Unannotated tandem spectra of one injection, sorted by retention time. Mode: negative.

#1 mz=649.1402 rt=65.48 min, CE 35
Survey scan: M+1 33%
**MAJOR (over 20%)** 616.2709; 605.2438; 572.4548
**MODERATE (5 to 20%)** 617.1942; 615.5549; 571.3728
**MINOR (up to 5%)** 631.5311; 630.1478; 621.4236; 614.1277; 604.3525; 573.5452; 570.4854; 553.5295; 517.6068; 416.3922

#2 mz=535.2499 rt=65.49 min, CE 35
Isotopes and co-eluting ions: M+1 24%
**MAJOR (over 20%)** 501.3282; 457.3618
**MODERATE (5 to 20%)** 491.3895; 331.2986
**MINOR (up to 5%)** 447.2996

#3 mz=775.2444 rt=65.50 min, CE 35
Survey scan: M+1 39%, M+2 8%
**MAJOR (over 20%)** 757.6711; 730.5804; 729.6909
**MODERATE (5 to 20%)** 758.6689; 753.9713; 743.8471; 735.2577; 731.4948; 637.5526; 589.0773; 557.4999; 546.3554; 445.5197; 420.3078
**MINOR (up to 5%)** 747.1270; 599.5886; 466.0958; 265.2367

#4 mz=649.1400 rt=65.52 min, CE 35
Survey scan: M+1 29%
**MAJOR (over 20%)** 617.4506; 616.3288; 605.3204; 572.3852
**MODERATE (5 to 20%)** 631.6221; 630.3619; 615.1382; 573.4340; 571.3836; 570.2685
**MINOR (up to 5%)** 602.6237; 595.5873; 477.1586; 398.3112; 397.2751; 395.0255; 363.1813; 311.1863

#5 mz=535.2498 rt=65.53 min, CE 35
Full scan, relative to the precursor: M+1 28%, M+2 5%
**MAJOR (over 20%)** 501.3140; 457.3394
**MODERATE (5 to 20%)** 491.3795; 331.3496
**MINOR (up to 5%)** 447.4370; 373.3162

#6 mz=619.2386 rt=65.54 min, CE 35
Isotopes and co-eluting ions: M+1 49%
**MAJOR (over 20%)** 602.4706; 601.2844; 600.4003; 590.4265; 586.4456; 583.3632; 575.3846; 572.3848; 563.0100; 556.8936; 526.2900; 523.4539; 503.3397; 495.0314; 480.4028; 471.3220; 456.9958; 410.2457

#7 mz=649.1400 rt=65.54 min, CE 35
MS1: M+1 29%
**MAJOR (over 20%)** 633.0018; 618.2664; 617.3575; 606.2282; 604.1928; 529.3849
**MODERATE (5 to 20%)** 631.2964; 621.7357; 607.0104; 555.4640; 525.2060; 524.1788; 519.2560; 517.3252; 499.4962; 417.4279; 311.1626; 253.0483

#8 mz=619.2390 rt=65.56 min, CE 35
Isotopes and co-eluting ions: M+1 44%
**MAJOR (over 20%)** 601.5433; 600.8941; 587.1859; 583.3495; 575.2895; 573.0712; 559.1454; 454.3378
**MODERATE (5 to 20%)** 591.5837; 590.9385; 582.2467; 557.3594; 447.0348; 443.3878; 438.1334; 318.2031; 313.2061; 289.0797

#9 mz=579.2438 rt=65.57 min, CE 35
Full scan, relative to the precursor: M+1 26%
**MAJOR (over 20%)** 535.3287
**MODERATE (5 to 20%)** 561.3517; 307.2165
**MINOR (up to 5%)** 574.6991; 565.4859; 562.4454; 551.4720; 533.9625; 531.0018; 503.4177; 497.2467; 485.5366; 469.1638; 425.7615; 383.1066; 223.1614; 197.1372; 170.9514

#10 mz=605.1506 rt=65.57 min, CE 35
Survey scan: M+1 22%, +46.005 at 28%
**MAJOR (over 20%)** 563.2537; 545.2250; 473.3104; 269.1103
**MODERATE (5 to 20%)** 586.7209; 311.1597
**MINOR (up to 5%)** 587.4611; 561.3057; 455.5552; 443.2106

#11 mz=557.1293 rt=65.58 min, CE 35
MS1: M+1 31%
**MAJOR (over 20%)** 514.2280; 512.9871
**MODERATE (5 to 20%)** 540.4410; 539.2034; 479.4159; 349.1656
**MINOR (up to 5%)** 530.2325; 515.1128; 480.3353; 473.6814; 461.1579; 417.4196; 411.4177

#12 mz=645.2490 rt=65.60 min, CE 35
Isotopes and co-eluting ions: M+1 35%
**MAJOR (over 20%)** 613.2040; 569.3028

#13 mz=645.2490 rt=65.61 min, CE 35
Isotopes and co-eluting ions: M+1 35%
**MAJOR (over 20%)** 614.3367; 613.2938; 570.3856
**MODERATE (5 to 20%)** 569.4346

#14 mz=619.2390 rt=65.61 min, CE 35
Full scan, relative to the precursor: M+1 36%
**MAJOR (over 20%)** 601.2228; 600.2117; 599.1285; 589.2676; 587.3339; 583.3481; 575.4814; 573.3454; 558.9982; 554.2870; 473.2527; 441.4542; 433.4379; 432.3109; 393.0358; 371.2079
**MODERATE (5 to 20%)** 531.7676; 474.3896

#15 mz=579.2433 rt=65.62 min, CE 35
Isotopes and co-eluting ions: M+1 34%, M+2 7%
**MAJOR (over 20%)** 535.2630
**MODERATE (5 to 20%)** 564.1580; 561.5051; 554.0197; 512.6775; 503.5985; 383.1274
**MINOR (up to 5%)** 544.2353; 517.3017; 497.5452; 471.0374; 470.0728; 461.8798; 435.4531; 427.5010; 351.2153; 272.9689

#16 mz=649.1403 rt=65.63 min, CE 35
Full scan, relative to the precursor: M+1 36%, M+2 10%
**MAJOR (over 20%)** 606.5047; 605.7493; 604.2927; 587.5198
**MODERATE (5 to 20%)** 632.4897; 618.3749; 617.7079; 613.5629; 591.1802; 581.1693; 574.5175; 507.7021; 487.5775; 456.3336; 454.3588; 435.1198; 325.2001; 301.3717

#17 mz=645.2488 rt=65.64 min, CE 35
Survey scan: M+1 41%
**MAJOR (over 20%)** 613.3079; 569.3615
**MODERATE (5 to 20%)** 612.3431
**MINOR (up to 5%)** 601.3267; 568.4819

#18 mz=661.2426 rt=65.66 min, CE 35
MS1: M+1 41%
**MAJOR (over 20%)** 643.2266; 629.3334; 617.3653; 585.3273; 357.2614; 303.2053; 259.1892
**MODERATE (5 to 20%)** 611.0848; 575.3563; 563.2183; 333.2459; 302.3535; 283.0230
**MINOR (up to 5%)** 646.1490; 599.1418; 567.5813; 431.3809; 417.3374

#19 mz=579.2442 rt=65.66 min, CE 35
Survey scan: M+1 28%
**MAJOR (over 20%)** 535.3275
**MODERATE (5 to 20%)** 551.5682; 543.5560; 533.2252; 497.8004; 483.2316; 479.2404; 381.4194; 339.9832
**MINOR (up to 5%)** 545.3024; 523.9532; 504.0486; 493.1909; 459.0907; 396.2874; 383.3056; 328.9003; 255.1653

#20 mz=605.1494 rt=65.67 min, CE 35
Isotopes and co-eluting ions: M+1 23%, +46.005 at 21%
**MAJOR (over 20%)** 563.2213; 545.3329; 473.2705; 269.0440
**MODERATE (5 to 20%)** 311.1154
**MINOR (up to 5%)** 587.3616; 586.6477; 561.2136; 558.7964; 471.3736; 455.0744; 443.2692; 431.4202

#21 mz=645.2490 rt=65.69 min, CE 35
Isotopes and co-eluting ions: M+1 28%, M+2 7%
**MAJOR (over 20%)** 613.2630; 569.3090
**MINOR (up to 5%)** 601.3585

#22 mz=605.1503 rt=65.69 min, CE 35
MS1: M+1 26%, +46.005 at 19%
**MAJOR (over 20%)** 563.2083; 545.2835; 473.2538; 269.1534
**MODERATE (5 to 20%)** 587.1932; 561.0767; 311.1816
**MINOR (up to 5%)** 559.5490; 443.1987

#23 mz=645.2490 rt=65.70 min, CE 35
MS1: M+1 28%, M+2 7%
**MAJOR (over 20%)** 614.2917; 570.4282
**MODERATE (5 to 20%)** 613.2711; 569.3500
**MINOR (up to 5%)** 602.3859

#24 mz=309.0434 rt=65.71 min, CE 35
**MAJOR (over 20%)** 229.0822
**MODERATE (5 to 20%)** 291.1590

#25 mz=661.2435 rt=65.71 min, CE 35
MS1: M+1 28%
**MAJOR (over 20%)** 643.2950; 629.2536; 617.4085; 585.2794; 357.1481; 303.1628; 282.9626; 259.1976
**MODERATE (5 to 20%)** 633.3088; 614.7814; 587.5478; 575.3478; 563.3414; 541.3301; 537.1629; 336.8541; 327.0555; 231.2792

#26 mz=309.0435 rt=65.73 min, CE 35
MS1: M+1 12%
**MAJOR (over 20%)** 229.0504
**MINOR (up to 5%)** 291.2350

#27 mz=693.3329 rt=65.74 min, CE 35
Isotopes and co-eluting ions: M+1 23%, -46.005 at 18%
**MAJOR (over 20%)** 675.0156; 661.2437; 649.2695; 647.1609; 643.2845
**MODERATE (5 to 20%)** 675.6182; 660.2708; 657.6537; 621.7167; 617.2352; 605.2158; 603.1462; 588.6190; 578.4264; 517.7194; 399.1592; 397.0408; 209.2210

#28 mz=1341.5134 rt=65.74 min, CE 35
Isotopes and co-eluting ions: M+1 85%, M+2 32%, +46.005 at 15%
**MAJOR (over 20%)** 1295.6427; 935.5984

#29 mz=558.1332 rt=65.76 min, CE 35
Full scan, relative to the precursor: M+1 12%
**MAJOR (over 20%)** 514.2075
**MINOR (up to 5%)** 472.1297; 349.3159

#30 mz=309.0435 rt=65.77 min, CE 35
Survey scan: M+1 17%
**MAJOR (over 20%)** 229.0932
**MINOR (up to 5%)** 291.2059

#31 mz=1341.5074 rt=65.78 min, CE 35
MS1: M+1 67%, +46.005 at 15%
**MAJOR (over 20%)** 928.8558; 789.1461; 661.7249; 659.6083
**MODERATE (5 to 20%)** 1305.3939; 963.5321

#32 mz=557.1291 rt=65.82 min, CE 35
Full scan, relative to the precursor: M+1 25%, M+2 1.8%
**MAJOR (over 20%)** 513.1464
**MINOR (up to 5%)** 539.1404; 349.1154

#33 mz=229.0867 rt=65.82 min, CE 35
**MAJOR (over 20%)** 173.9967
**MINOR (up to 5%)** 213.9959; 211.0673

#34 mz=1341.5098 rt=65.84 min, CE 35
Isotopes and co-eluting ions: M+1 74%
**MAJOR (over 20%)** 1309.3907; 1304.3210; 1257.8964; 817.2256

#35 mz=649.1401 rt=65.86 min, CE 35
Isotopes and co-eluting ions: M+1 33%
**MAJOR (over 20%)** 605.2960
**MINOR (up to 5%)** 631.4861; 630.2714; 616.5517; 603.1766; 587.4553; 570.9462; 505.5102

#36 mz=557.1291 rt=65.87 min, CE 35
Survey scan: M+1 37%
**MAJOR (over 20%)** 513.2957
**MINOR (up to 5%)** 479.1849

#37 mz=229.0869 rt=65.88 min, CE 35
**MAJOR (over 20%)** 173.9824
**MINOR (up to 5%)** 214.1417; 211.0358

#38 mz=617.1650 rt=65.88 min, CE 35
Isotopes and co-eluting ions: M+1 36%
**MAJOR (over 20%)** 573.3201; 572.6689; 453.2385; 409.1388
**MODERATE (5 to 20%)** 599.2243; 472.2762; 471.3088; 470.6609
**MINOR (up to 5%)** 585.4637; 571.1649; 557.4950; 545.4327; 541.4932; 431.2674; 425.2698; 403.4033; 307.2963

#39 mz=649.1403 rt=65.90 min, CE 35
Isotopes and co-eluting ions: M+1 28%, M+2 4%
**MAJOR (over 20%)** 605.2387
**MODERATE (5 to 20%)** 616.3846
**MINOR (up to 5%)** 633.3988; 631.3123; 630.3842; 613.4643; 602.7857; 574.4470; 559.1409; 502.7100; 426.0923; 421.2623; 405.3091; 391.2929

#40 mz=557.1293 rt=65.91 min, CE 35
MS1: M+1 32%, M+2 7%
**MAJOR (over 20%)** 513.1699
**MINOR (up to 5%)** 539.2979; 471.1215

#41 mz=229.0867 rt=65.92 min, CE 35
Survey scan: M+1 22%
**MAJOR (over 20%)** 173.9776
**MINOR (up to 5%)** 214.0342; 211.0860

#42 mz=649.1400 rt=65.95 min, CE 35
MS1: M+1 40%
**MAJOR (over 20%)** 605.2703
**MODERATE (5 to 20%)** 630.2670; 617.4059; 616.2413
**MINOR (up to 5%)** 631.2812; 594.5790; 587.7548; 586.3705; 574.3373; 572.9777; 524.3806; 404.9207; 369.3655; 255.2749

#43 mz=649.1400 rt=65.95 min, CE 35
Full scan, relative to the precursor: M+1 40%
**MAJOR (over 20%)** 631.2790; 606.2888
**MODERATE (5 to 20%)** 617.2216; 614.8998; 608.8900; 605.2947; 604.0765; 599.0764; 526.6137; 525.3281; 311.1067; 212.8772
**MINOR (up to 5%)** 618.4050; 612.6873; 591.7043; 587.5673; 564.3277; 405.3267

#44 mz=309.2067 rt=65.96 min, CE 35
**MAJOR (over 20%)** 229.1179
**MODERATE (5 to 20%)** 291.2269
**MINOR (up to 5%)** 273.3283; 239.1899; 171.0183

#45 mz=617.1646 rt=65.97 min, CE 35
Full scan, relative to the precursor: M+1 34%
**MAJOR (over 20%)** 573.1635; 453.3212; 409.2566
**MODERATE (5 to 20%)** 599.0959; 570.8829; 472.2134; 471.3081; 470.5542; 427.7332
**MINOR (up to 5%)** 574.0045; 555.4358; 553.9976; 528.4352; 449.4660; 426.2672; 289.0558; 228.9718

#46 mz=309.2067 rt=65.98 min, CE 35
**MAJOR (over 20%)** 229.0625
**MODERATE (5 to 20%)** 291.2192; 239.1455
**MINOR (up to 5%)** 273.1880; 171.0299

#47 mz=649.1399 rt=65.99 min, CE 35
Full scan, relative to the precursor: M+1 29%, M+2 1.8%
**MAJOR (over 20%)** 606.1537
**MODERATE (5 to 20%)** 631.1753; 617.3786; 613.9822; 604.6142; 431.2833
**MINOR (up to 5%)** 632.7393; 631.8637; 618.5245; 591.6818; 583.0543; 555.5615; 552.5666; 500.0770; 440.9359; 307.2040; 305.3254; 235.2623

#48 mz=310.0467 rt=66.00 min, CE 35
**MAJOR (over 20%)** 291.2308; 239.1692; 230.1017; 229.1105
**MODERATE (5 to 20%)** 292.3235; 273.2165; 171.0862
**MINOR (up to 5%)** 274.2994; 240.1540; 221.2490

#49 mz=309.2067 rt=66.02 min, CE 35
**MAJOR (over 20%)** 229.0840
**MODERATE (5 to 20%)** 291.2213; 239.2198
**MINOR (up to 5%)** 273.2386; 171.1807

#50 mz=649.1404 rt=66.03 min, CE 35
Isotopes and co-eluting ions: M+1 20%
**MAJOR (over 20%)** 606.2672; 604.6354
**MODERATE (5 to 20%)** 632.2877; 631.3450; 618.2298; 617.4908; 603.3889; 587.5695; 574.3819; 564.0460; 534.2794
**MINOR (up to 5%)** 624.4046; 614.6379; 582.1954; 503.3231; 483.4099; 389.2745; 325.2967

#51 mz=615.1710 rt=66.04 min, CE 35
**MAJOR (over 20%)** 571.4421; 570.5588; 553.2908; 513.2105; 471.1652; 469.2391; 451.1518; 427.2831
**MODERATE (5 to 20%)** 597.4395; 596.4423; 582.6939; 527.5444; 509.2346; 475.3662; 425.0159; 325.2980; 321.2971; 307.0472

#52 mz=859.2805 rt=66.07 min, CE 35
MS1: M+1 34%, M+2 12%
**MAJOR (over 20%)** 727.2274
**MINOR (up to 5%)** 546.5850

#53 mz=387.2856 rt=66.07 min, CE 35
**MAJOR (over 20%)** 369.2282; 343.2133; 341.2214
**MODERATE (5 to 20%)** 371.2060; 327.1441; 307.3612
**MINOR (up to 5%)** 359.2478; 351.2030; 345.1691; 200.7902

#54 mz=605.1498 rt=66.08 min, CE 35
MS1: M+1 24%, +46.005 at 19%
**MAJOR (over 20%)** 563.2878; 545.1962; 473.2929; 269.0541
**MODERATE (5 to 20%)** 561.3828; 455.2014; 443.3298; 311.2861
**MINOR (up to 5%)** 587.3067; 560.3464

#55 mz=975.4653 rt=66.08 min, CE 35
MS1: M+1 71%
**MAJOR (over 20%)** 309.2100
**MODERATE (5 to 20%)** 957.3032; 940.6450; 930.9847; 925.6988; 913.1793; 905.2435; 873.1500; 839.3393; 645.0609; 538.9158; 520.9815; 308.1001
**MINOR (up to 5%)** 943.7667; 931.9982; 923.7450; 562.8881; 290.9948

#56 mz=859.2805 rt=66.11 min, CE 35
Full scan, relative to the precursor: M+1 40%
**MAJOR (over 20%)** 727.3075

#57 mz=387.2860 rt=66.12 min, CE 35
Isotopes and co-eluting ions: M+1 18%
**MAJOR (over 20%)** 341.2111
**MODERATE (5 to 20%)** 369.3823; 343.2013; 327.3453
**MINOR (up to 5%)** 283.3485

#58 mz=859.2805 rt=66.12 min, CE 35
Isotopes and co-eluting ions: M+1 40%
**MAJOR (over 20%)** 728.3907; 727.2675

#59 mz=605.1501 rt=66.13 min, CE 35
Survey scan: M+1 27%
**MAJOR (over 20%)** 563.2114; 545.2903; 473.2444; 269.0586
**MODERATE (5 to 20%)** 561.2390
**MINOR (up to 5%)** 587.2924; 586.4858; 559.8536; 443.2224; 311.0374; 268.0509

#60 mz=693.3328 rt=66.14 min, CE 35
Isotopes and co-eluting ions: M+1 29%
**MAJOR (over 20%)** 675.3802; 649.5455; 647.2427
**MODERATE (5 to 20%)** 670.3839; 661.1983; 617.2890; 605.3514; 601.2260; 575.6837; 569.3119; 563.0428; 534.8353; 415.0894; 345.1843
**MINOR (up to 5%)** 655.5367; 533.3943; 523.0549; 304.1372

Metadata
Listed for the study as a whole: Petroselinum crispum, blank sample
MS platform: LTQ-FT (Thermo Fisher Scientific)
Sample: treatment: cultivation shelf grown, 15N labeled; cultivar: Paramount; tissue: shoot
Data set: LC-MS analysis of parsley
